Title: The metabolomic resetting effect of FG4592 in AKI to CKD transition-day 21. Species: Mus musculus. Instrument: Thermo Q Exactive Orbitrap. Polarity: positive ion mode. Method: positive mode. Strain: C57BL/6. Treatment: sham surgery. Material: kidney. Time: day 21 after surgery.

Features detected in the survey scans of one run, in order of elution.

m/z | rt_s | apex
284.3 | 719 | 1.0e6
246.2 | 719 | 9.1e5
214.1 | 719 | 8.0e5
200.0 | 719 | 7.6e5
141.1 | 719 | 4.9e5
224.1 | 719 | 4.1e5
274.3 | 719 | 3.2e5
187.0 | 719 | 3.1e5
237.2 | 719 | 3.1e5
271.1 | 719 | 2.8e5
163.0 | 721 | 3.4e6
132.1 | 721 | 3.0e6
171.1 | 721 | 2.3e6
144.1 | 721 | 1.5e6
128.1 | 721 | 1.0e6
524.4 | 721 | 5.6e5
199.2 | 721 | 5.5e5
195.1 | 721 | 3.8e5
146.1 | 721 | 3.7e5
188.1 | 721 | 2.1e5
112.0 | 722 | 2.5e6
427.3 | 722 | 1.2e6
438.3 | 722 | 1.1e6
140.1 | 722 | 1.0e6
199.2 | 722 | 8.5e5
111.1 | 722 | 7.3e5
157.1 | 722 | 4.3e5
351.2 | 722 | 4.0e5
156.1 | 722 | 3.5e5
318.3 | 722 | 2.2e5
129.1 | 723 | 6.9e5
348.3 | 723 | 5.1e5
335.2 | 723 | 4.8e5
200.0 | 723 | 3.0e5
160.1 | 723 | 2.7e5
337.3 | 723 | 2.5e5
168.1 | 723 | 2.2e5
219.2 | 723 | 2.1e5
139.1 | 725 | 1.7e6
200.0 | 725 | 7.2e5
